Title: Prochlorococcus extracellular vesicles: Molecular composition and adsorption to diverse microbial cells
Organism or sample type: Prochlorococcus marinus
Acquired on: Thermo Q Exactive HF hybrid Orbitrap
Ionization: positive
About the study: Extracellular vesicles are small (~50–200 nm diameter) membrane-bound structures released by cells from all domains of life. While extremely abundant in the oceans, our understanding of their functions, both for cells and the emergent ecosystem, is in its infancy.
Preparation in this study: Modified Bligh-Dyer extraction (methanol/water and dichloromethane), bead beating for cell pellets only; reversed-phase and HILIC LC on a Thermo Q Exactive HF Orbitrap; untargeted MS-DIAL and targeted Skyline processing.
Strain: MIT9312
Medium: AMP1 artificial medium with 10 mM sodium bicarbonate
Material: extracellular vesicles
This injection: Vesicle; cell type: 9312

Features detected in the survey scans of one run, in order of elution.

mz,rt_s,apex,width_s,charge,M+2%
129.102,706,3.9e5,4,-,-
130.098,706,3.7e5,8,-,-
117.103,706,3.5e5,4,-,-
145.097,706,3.3e5,4,-,-
168.113,706,3.1e5,4,-,-
150.103,706,2.7e5,4,-,-
156.113,706,2.6e5,4,-,-
153.113,706,2.5e5,4,-,-
152.118,706,2.3e5,4,-,-
99.092,706,2.1e5,6,-,-
131.082,706,2.1e5,4,-,-
146.093,706,1.9e5,68,-,-
184.108,706,1.9e5,4,-,-
169.108,706,1.8e5,4,-,-
157.108,706,1.8e5,4,-,-
170.129,706,1.5e5,7,-,-
158.092,706,1.5e5,4,-,-
144.113,706,1.4e5,6,-,-
172.108,706,1.4e5,4,-,-
155.093,706,1.4e5,7,-,-
140.118,706,1.4e5,5,-,-
181.108,706,1.4e5,4,-,-
158.129,706,1.4e5,4,-,-
183.124,706,1.4e5,5,-,-
165.114,706,1.3e5,10,-,-
186.124,706,1.3e5,6,-,-
127.098,706,1.3e5,16,-,-
155.129,706,1.1e5,9,-,-
157.097,706,1.1e5,7,-,-
202.180,706,1.1e5,20,-,-
155.118,706,9.4e4,6,-,-
182.129,706,9.1e4,5,-,-
169.097,706,9.0e4,13,-,-
159.113,706,8.9e4,8,-,-
199.119,706,8.4e4,9,-,-
180.113,706,7.6e4,4,-,-
167.129,706,7.4e4,5,-,-
194.104,706,6.6e4,72,-,-
153.102,706,6.3e4,57,-,-
183.088,706,5.6e4,11,-,-
178.109,706,5.2e4,111,-,-
239.149,706,4.9e4,51,-,-
196.156,706,4.3e4,16,-,-
88.051,707,2.6e5,189,-,-
103.131,709,4.7e4,131,-,-
123.007,709,6.1e4,116,-,-
123.055,709,6.0e4,107,-,-
185.026,710,4.3e4,90,-,-
189.062,712,8.3e4,159,-,-
165.064,712,1.7e5,20,-,-
254.198,712,5.7e4,47,-,-
146.118,712,4.6e4,150,-,-
313.000,713,4.2e5,118,-,-
154.990,713,1.3e5,133,-,-
241.155,713,5.0e4,186,-,-
211.181,713,4.8e4,164,-,-
224.073,714,4.4e4,93,-,-
225.196,714,4.3e4,126,-,-
94.546,717,1.5e5,41,-,-
396.970,717,5.9e4,107,-,-
289.958,717,4.8e4,68,-,-
119.082,718,5.9e5,11,-,-
148.060,718,5.7e4,11,-,-
359.139,718,4.7e4,66,-,-
136.062,720,1.9e5,148,-,-
186.961,720,5.1e4,152,-,-
167.061,721,4.6e4,13,-,-
281.945,721,4.5e4,7,-,-
133.105,722,1.4e5,655,-,-
318.112,724,1.2e5,48,-,-
144.081,724,4.2e4,33,-,-
236.953,725,1.6e5,114,-,-
400.244,725,4.2e4,51,-,-
165.064,726,1.8e5,4,-,-
239.964,726,5.8e4,112,-,-
223.053,727,4.8e4,100,-,-
100.025,728,5.4e4,150,-,-
167.061,728,4.5e4,9,-,-
302.925,729,7.3e4,38,-,-
295.978,729,5.1e4,109,-,-
134.118,729,5.1e4,47,-,-
144.928,731,6.6e4,129,-,-
179.126,732,1.3e5,90,-,-
161.999,732,1.2e5,143,-,-
112.062,733,5.0e4,35,-,-
193.057,735,1.0e5,164,-,-
150.077,735,4.7e4,150,-,-
154.005,736,4.2e4,83,-,-
196.017,738,9.6e4,126,-,-
163.075,739,4.3e4,199,-,-
226.047,740,1.7e5,9,-,-
307.054,740,6.0e4,9,-,-
227.081,741,3.8e5,9,1,15
126.041,741,7.0e4,164,-,-
283.039,741,5.2e4,6,-,-
267.061,742,1.2e5,9,1,-
243.059,742,6.3e4,8,-,-
248.029,743,5.6e4,9,-,-
285.030,743,4.3e4,32,-,-
141.085,744,5.2e4,43,-,-
244.191,744,4.2e4,120,-,-
277.053,745,1.9e5,9,-,-
173.031,745,1.9e5,9,-,-
115.060,745,5.2e4,38,-,-
315.999,745,5.2e4,13,-,-
279.050,745,4.5e4,6,-,-
223.053,748,4.2e4,37,-,-
165.064,749,1.8e5,32,-,-
164.034,751,6.5e4,147,-,-
140.143,751,4.5e4,54,-,-
232.984,753,7.1e4,105,-,-
340.969,753,4.3e4,26,-,-
180.062,755,5.0e4,146,-,-
220.990,756,8.1e4,114,-,-
239.985,757,2.0e5,114,-,-
223.987,757,1.1e5,113,-,-
328.978,757,5.4e4,92,-,-
97.992,758,3.6e5,157,-,-
242.223,758,1.8e5,74,-,-
137.984,758,1.5e5,144,-,-
219.989,759,3.2e5,114,-,-
186.944,759,1.5e5,137,-,-
240.998,759,9.1e4,105,-,-
119.082,760,4.9e5,6,-,-
143.011,760,1.0e5,156,-,-
203.956,760,5.7e4,140,-,-
289.958,760,4.9e4,37,-,-
167.061,763,5.0e4,58,-,-
94.546,764,1.3e5,22,-,-
158.129,764,9.2e4,56,-,-
181.052,764,6.5e4,157,-,-
244.935,764,4.9e4,108,-,-
172.144,765,6.7e4,37,-,-
231.983,766,2.8e5,114,-,-
314.997,766,1.2e5,111,-,-
528.354,766,6.9e4,110,-,-
124.004,766,6.3e4,144,-,-
346.950,766,4.9e4,100,-,-
150.051,767,6.4e4,160,-,-
218.955,767,5.9e4,99,-,-
224.073,767,5.8e4,26,-,-
207.073,767,5.1e4,109,-,-
271.008,768,6.7e4,107,-,-
142.052,769,2.1e5,161,-,-
314.002,769,1.2e5,43,-,-
142.119,769,8.4e4,15,-,-
319.937,769,5.6e4,100,-,-
254.999,769,5.5e4,110,-,-
221.023,770,5.4e5,144,1,30
165.064,770,1.9e5,34,-,-
181.048,770,1.8e5,159,-,-
221.987,770,1.0e5,109,-,-
303.959,770,9.3e4,33,-,-
238.951,770,7.6e4,110,-,-
523.895,770,5.0e4,42,1,-
166.082,771,2.1e5,40,-,-
195.974,771,1.4e5,142,-,-
184.075,771,9.9e4,159,-,-
284.988,771,7.8e4,113,-,-
165.030,771,7.3e4,146,-,-
222.057,771,6.8e4,28,-,-
255.962,771,6.2e4,35,-,-
350.017,771,5.7e4,109,-,-
337.934,771,5.2e4,39,-,-
439.995,771,4.9e4,112,-,-
237.001,772,1.7e5,114,-,-
157.028,772,1.2e5,162,-,-
261.946,772,8.0e4,75,-,-
247.960,772,4.3e4,65,-,-
438.998,773,4.9e4,114,-,-
163.033,774,4.3e5,146,-,-
143.048,774,2.5e5,161,-,-
223.039,774,8.9e4,37,-,-
201.057,774,5.1e4,36,-,-
333.026,774,4.9e4,31,-,-
143.067,775,1.6e5,38,-,-
183.078,775,8.2e4,122,-,-
179.010,775,6.6e4,107,-,-
270.012,775,6.3e4,120,-,-
259.023,775,5.4e4,7,-,-
240.003,775,5.3e4,33,-,-
122.007,776,4.0e5,145,-,-
124.044,777,4.4e5,160,-,-
281.029,777,5.1e4,107,-,-
253.965,779,2.2e5,105,-,-
166.046,779,1.6e5,101,-,-
206.077,779,8.2e4,164,-,-
498.951,779,4.9e4,108,-,-
212.986,780,1.0e5,113,-,-
281.946,781,6.5e4,6,-,-
139.061,781,4.8e4,80,-,-
225.030,781,4.6e4,11,-,-
223.954,782,1.5e5,7,-,-
261.961,782,6.0e4,4,-,-
257.930,782,4.4e4,5,-,-
259.963,783,1.9e5,7,-,-
223.033,783,1.4e5,10,-,-
241.952,783,6.1e4,5,-,-
342.004,783,6.1e4,7,-,-
360.912,783,5.8e4,5,-,-
